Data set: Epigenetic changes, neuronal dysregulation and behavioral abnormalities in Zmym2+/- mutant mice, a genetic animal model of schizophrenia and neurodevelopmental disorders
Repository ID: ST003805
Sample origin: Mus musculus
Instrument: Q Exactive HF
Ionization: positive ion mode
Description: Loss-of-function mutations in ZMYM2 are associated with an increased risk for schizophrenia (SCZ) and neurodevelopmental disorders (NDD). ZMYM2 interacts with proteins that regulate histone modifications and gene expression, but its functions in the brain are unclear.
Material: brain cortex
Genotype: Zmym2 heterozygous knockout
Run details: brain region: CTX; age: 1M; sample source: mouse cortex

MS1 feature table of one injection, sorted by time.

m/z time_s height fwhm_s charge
134.045 496 3.0e6 8 -
100.076 496 1.9e6 6 -
144.982 496 3.1e5 24 -
76.076 496 1.1e6 1 -
124.087 496 1.8e6 7 -
131.053 496 1.2e6 1 -
316.321 497 2.6e5 39 -
70.065 497 1.7e6 3 1
217.130 497 1.3e6 1 -
76.076 498 1.6e6 2 -
245.161 498 2.8e5 3 1
148.060 498 3.1e6 2 -
229.059 498 8.5e5 4 1
208.048 498 4.6e5 5 -
87.044 498 7.7e5 2 -
148.061 498 2.9e6 2 -
191.103 498 3.6e5 4 1
114.067 499 1.4e6 1 -
118.086 499 6.9e5 19 -
87.044 499 5.8e5 7 -
198.185 500 1.4e6 2 -
148.080 500 1.0e6 2 -
196.170 500 8.9e5 8 -
203.139 500 7.4e5 2 1
255.085 500 5.2e5 4 1
242.150 500 3.7e5 4 1
74.096 501 2.9e6 1 -
132.102 501 6.9e5 5 -
104.071 501 1.7e6 3 -
114.066 502 1.0e6 4 -
167.022 502 7.2e5 3 -
187.108 503 5.4e5 4 1
125.091 503 9.3e5 2 -
231.116 503 4.4e5 39 -
268.052 504 3.0e6 4 1
100.076 504 1.9e6 1 -
247.160 504 9.7e5 3 -
215.093 504 9.2e5 99 -
170.033 504 4.8e5 1 -
247.155 504 3.2e5 7 -
230.096 504 6.2e5 4 -
247.180 504 2.9e5 3 -
74.096 505 2.9e6 2 -
125.987 505 2.6e5 15 -
152.022 505 7.5e5 1 -
154.059 505 3.6e5 1 -
206.140 505 9.4e5 7 1
137.071 506 1.6e6 1 -
165.114 506 4.7e5 10 -
137.071 507 2.7e6 2 1
171.030 507 3.1e5 4 -
125.084 507 2.6e5 7 -
285.128 507 2.7e6 4 1
136.048 507 1.7e6 5 -
152.022 507 1.5e6 4 -
694.310 507 4.7e5 3 -
432.171 508 2.2e6 4 1
301.102 508 1.5e6 4 -
264.143 508 1.4e6 6 -
416.197 508 1.1e6 4 -
247.160 508 6.6e5 4 -
72.056 508 2.9e5 3 -
563.241 508 5.2e5 3 -
134.083 508 7.2e5 6 -
247.175 508 6.9e5 6 -
87.079 508 3.9e5 5 -
131.648 509 3.5e5 5 -
132.508 509 3.8e5 7 -
394.215 510 5.1e5 3 -
134.077 510 3.9e5 6 -
234.002 511 3.3e5 6 -
104.410 511 3.0e5 5 -
207.207 511 2.8e6 3 -
104.409 511 5.4e5 6 -
270.202 511 3.8e5 5 -
694.309 511 2.8e5 3 -
176.103 512 6.2e5 5 -
103.807 512 4.7e5 6 -
87.044 512 3.0e5 3 -
103.806 512 2.9e5 6 -
189.124 512 2.6e5 3 -
218.139 512 8.9e5 6 -
563.240 512 3.5e5 2 -
100.112 514 2.7e5 19 -
175.108 516 8.9e5 4 -
308.091 516 2.8e5 6 -
184.986 516 1.3e6 6 -
101.071 516 4.2e5 12 -
125.071 516 3.3e5 5 -
116.071 517 6.6e5 6 -
74.096 517 2.6e6 1 -
161.137 517 2.0e6 2 -
104.109 517 1.1e6 2 -
198.053 517 4.7e5 4 -
114.066 517 2.8e6 6 -
100.076 517 2.0e6 15 -
198.185 517 1.6e6 9 -
134.045 517 1.3e6 1 1
105.104 517 3.2e5 2 -
133.074 517 1.7e6 4 -
184.986 517 1.4e6 1 -
276.119 517 1.1e6 5 1
144.982 518 3.9e5 28 -
148.061 518 1.6e6 2 -
134.045 518 1.2e6 1 1
130.050 519 1.5e6 2 -
309.222 519 3.5e5 5 2
185.032 519 2.8e5 6 -
74.097 519 2.7e6 3 -
288.290 519 6.7e5 145 -
134.045 519 1.2e6 3 -
186.981 519 6.8e5 7 -
100.076 519 2.0e6 2 -
104.071 519 1.0e6 3 -
118.087 519 7.2e5 6 -
173.092 519 2.8e5 4 -
118.087 520 7.9e5 1 -
105.110 521 1.8e6 6 -
102.128 521 4.6e5 2 -
140.996 521 3.7e5 5 -
100.076 521 2.0e6 6 -
124.087 521 2.6e6 2 -
143.959 521 5.7e5 16 -
74.097 522 2.5e6 3 1
130.050 522 1.4e6 2 -
196.170 522 9.8e5 13 -
118.087 522 8.0e5 5 -
186.981 522 9.9e5 4 -
102.128 522 4.7e5 2 -
130.050 523 1.2e6 2 -
198.185 523 1.5e6 3 -
102.128 524 4.9e5 3 -
124.087 524 2.4e6 3 -
184.986 524 2.2e6 7 1
151.035 524 2.1e6 1 -
243.170 524 3.4e5 4 -
163.123 524 3.0e5 4 1
74.097 524 2.4e6 4 -
154.059 524 1.0e6 4 -
129.066 524 7.5e5 1 -
139.988 524 4.1e5 16 -
130.050 525 1.0e6 7 -
129.066 525 2.8e6 1 -
148.061 525 1.3e6 4 -
110.009 525 2.2e6 2 -
172.031 525 5.9e5 2 -
261.144 525 1.1e6 5 1
152.022 525 4.1e5 3 -
82.537 525 3.2e5 2 -
186.981 526 7.6e5 9 -
90.055 526 6.0e5 7 -
84.044 526 3.4e5 19 -
153.033 526 1.6e6 2 -
114.067 526 1.5e6 1 -
153.033 527 2.1e6 1 -
101.071 527 3.4e5 32 -
105.110 527 1.4e6 2 -
82.537 527 5.7e5 2 -
83.060 527 6.5e5 2 -
133.074 527 6.3e5 7 -
132.074 527 4.4e5 6 -
124.087 527 2.2e6 1 -
100.076 527 1.9e6 2 -
132.080 527 4.0e5 4 -
125.071 527 2.7e5 16 1
134.045 528 7.6e5 10 -
94.045 528 6.6e5 2 -
133.080 528 2.4e6 3 -
147.077 528 1.6e6 2 -
82.537 528 9.1e5 2 -
204.123 528 4.0e5 1 -
94.045 529 7.5e5 1 -
197.041 529 2.6e5 5 -
105.110 529 1.3e6 5 -
111.010 529 1.0e6 3 -
192.062 529 5.2e5 9 -
123.041 529 5.2e5 8 1
152.036 529 3.0e6 2 1
128.020 529 2.8e6 5 1
114.066 529 1.5e6 4 -
265.015 529 1.2e6 6 1
104.071 529 6.6e5 4 -
185.984 529 5.5e5 22 -
118.087 530 8.2e5 4 -
169.046 530 7.5e5 10 1
94.045 530 7.4e5 4 -
242.000 530 4.6e5 6 1
83.060 530 5.0e5 2 -
147.077 530 1.4e6 2 -
146.118 530 7.5e5 1 -
223.989 530 4.7e5 7 -
82.537 530 9.0e5 3 -
184.986 531 1.3e6 5 -
232.129 531 2.8e5 4 -
124.087 531 2.2e6 1 -
130.050 531 6.3e5 2 -
147.077 531 1.3e6 2 -
130.017 531 4.6e5 9 -
133.080 532 1.6e6 1 -
124.087 532 2.0e6 3 -
114.066 532 1.3e6 5 -
105.110 532 1.1e6 4 1
199.189 532 2.6e5 125 -
144.957 533 2.6e5 20 -
205.121 533 6.1e5 4 1
262.165 534 1.7e6 1 -
85.028 534 7.8e5 4 1
124.087 534 1.9e6 2 -
152.038 534 9.0e5 4 -
90.055 534 4.6e5 7 -
74.096 535 2.1e6 5 -
100.076 535 2.1e6 2 -
198.185 535 1.7e6 7 -
118.086 535 1.1e6 6 -
184.986 535 1.0e6 12 -
196.170 535 9.0e5 10 -
204.130 535 5.6e5 4 -
130.050 536 6.4e5 5 -
162.113 536 3.8e5 1 -
263.168 536 4.5e5 5 1
114.066 537 1.0e6 1 -
167.013 537 3.5e5 4 -
100.076 537 1.9e6 3 -
105.110 537 7.8e5 6 -
134.045 537 6.1e5 12 -
118.087 538 1.4e6 2 -
148.060 538 1.0e6 4 -
114.066 538 9.1e5 1 -
125.987 538 8.0e5 1 -
153.033 538 1.0e6 1 -
153.033 539 9.0e5 3 -
164.117 539 7.0e5 1 -
170.033 539 2.8e6 6 -
118.087 539 2.0e6 2 -
148.122 539 3.5e5 3 -
162.107 539 1.3e6 4 -
162.100 540 3.8e5 3 -
87.044 540 2.9e5 5 -
162.074 540 6.8e5 2 -
162.149 540 5.7e5 2 -
114.066 541 1.1e6 7 -
104.071 541 5.1e5 9 -
164.117 541 3.1e6 3 1
200.069 541 8.1e5 5 -
323.217 542 4.7e5 3 -
125.987 542 2.7e6 3 -
138.055 542 2.2e6 1 -
216.086 542 4.8e5 51 -
158.027 542 4.8e5 44 -
231.116 542 4.8e5 96 1
118.065 542 3.6e5 34 -
203.139 542 3.0e5 4 -
102.091 542 3.5e5 4 -
184.095 542 5.1e5 5 -
161.529 542 2.5e5 5 -
103.039 543 3.3e5 5 -
147.076 543 7.7e5 8 -
100.076 543 2.2e6 3 -
198.185 543 1.7e6 9 -
123.056 543 3.2e5 56 -
141.066 544 5.2e5 6 -
74.096 544 2.0e6 3 -
248.149 544 8.1e5 6 -
124.087 544 1.8e6 6 -
162.125 544 4.4e5 3 -
170.033 545 1.0e6 2 -
114.066 545 8.4e5 2 -
176.011 545 5.1e5 5 -
176.128 545 3.9e5 4 -
84.960 546 1.0e6 5 -
198.185 546 1.6e6 1 -
143.082 546 1.2e6 2 -
213.124 546 5.0e5 7 -
204.123 547 1.7e6 4 -
124.087 547 1.6e6 2 -
170.033 547 1.1e6 1 -
114.066 547 8.3e5 2 -
156.042 547 6.3e5 4 -
100.076 547 2.1e6 1 -
143.997 547 4.5e5 6 -
143.082 547 1.3e6 2 1
196.170 547 9.6e5 1 -
170.033 548 8.4e5 4 -
156.042 548 1.0e6 1 -
184.986 548 6.1e5 2 -
114.066 548 8.5e5 3 -
148.060 548 7.5e5 2 -
196.170 549 8.9e5 2 -
143.997 549 4.7e5 2 -
156.042 549 2.3e6 1 -
100.076 549 2.0e6 4 -
84.960 550 1.3e6 4 -
110.009 550 5.3e5 4 -
198.185 550 1.5e6 3 -
146.118 550 1.1e6 2 -
156.042 550 2.8e6 2 1
119.084 550 2.6e5 2 -
138.055 551 7.7e5 2 -
74.097 551 1.8e6 3 -
198.186 551 1.6e6 8 -
140.068 551 6.2e5 4 1
184.986 551 5.8e5 3 -
84.960 551 1.2e6 3 -
100.076 552 2.1e6 1 -
119.084 552 2.6e5 3 -
151.035 552 1.1e6 4 -
147.077 552 5.7e5 3 -
100.076 553 2.0e6 2 -
163.116 553 9.8e5 2 -
114.067 553 8.9e5 3 1
148.061 553 7.4e5 2 -
184.986 553 5.1e5 2 -
143.997 553 5.1e5 4 -
110.009 553 3.7e5 9 -
196.170 553 8.8e5 4 -
146.118 553 9.4e5 6 -
74.097 554 1.7e6 2 -
114.067 554 8.3e5 4 -
147.077 554 5.4e5 1 -
144.982 554 3.1e5 2 -
100.076 555 1.9e6 2 -
134.045 555 4.3e5 4 -
142.027 555 9.7e5 2 -
265.177 556 8.7e5 12 1
100.076 556 2.0e6 3 -
170.033 557 6.5e5 2 -
138.055 557 4.2e5 3 -
74.097 557 1.7e6 3 -
134.045 558 3.9e5 1 -
138.055 558 4.9e5 1 -
170.033 558 8.3e5 2 1
74.097 558 1.9e6 2 -
114.067 558 7.8e5 6 -
196.170 559 9.4e5 4 -
146.118 559 7.6e5 2 -
138.055 559 6.0e5 1 -
101.071 559 2.7e5 5 -
100.076 560 1.9e6 2 -
198.185 560 1.5e6 2 -
147.077 560 5.4e5 9 -
144.982 560 3.1e5 15 -
148.061 560 6.6e5 4 -
100.076 560 2.0e6 6 -
134.045 560 4.0e5 9 -
184.986 560 4.0e5 11 -
138.055 561 6.8e5 3 1
146.118 561 7.3e5 9 -
127.123 561 6.7e5 2 -
104.071 561 4.8e5 3 -
175.115 561 4.9e5 2 -
312.166 561 3.0e5 4 1
163.116 562 5.6e5 1 -
74.096 562 1.7e6 2 -
118.087 562 2.7e6 2 -
127.123 562 6.6e5 2 1
102.128 562 2.8e5 11 -
158.093 563 2.9e5 3 1
130.098 563 2.6e5 6 -
84.081 563 2.5e5 6 -
176.116 563 1.2e6 6 1
198.185 564 1.6e6 4 -
124.087 564 1.4e6 4 -
306.188 564 8.2e5 6 1
349.230 564 6.6e5 4 1
127.123 564 6.0e5 3 -
104.071 564 4.7e5 6 -
163.116 564 4.6e5 2 -
116.071 564 3.4e5 8 -
196.170 564 8.8e5 2 -
143.997 564 3.8e5 8 -
148.061 564 6.4e5 2 -
292.198 565 5.2e5 7 -
101.071 565 2.7e5 6 -
74.097 565 1.7e6 2 -
158.027 565 4.0e5 8 -
118.087 565 2.6e6 5 -
175.121 565 9.9e5 1 -
198.185 566 1.6e6 2 -
189.135 566 6.9e5 2 1
112.087 566 3.1e5 2 -
148.061 566 6.3e5 6 -
175.124 566 4.4e5 4 -
146.165 566 2.8e5 24 -
86.060 566 2.5e5 6 -
112.087 566 5.1e5 1 -
175.121 567 7.3e5 1 1
189.135 567 6.5e5 3 -
175.124 567 3.3e5 1 -
134.045 568 3.0e5 1 -
158.027 568 4.4e5 2 -
164.008 568 2.5e5 29 -
100.076 568 2.0e6 3 -
198.185 568 1.7e6 2 -
196.170 568 9.4e5 6 -
112.087 568 6.9e5 3 1
104.071 568 4.4e5 3 -
216.086 568 4.2e5 10 -
145.105 568 2.9e5 3 -
367.143 568 3.3e5 4 1
134.045 570 3.3e5 4 -
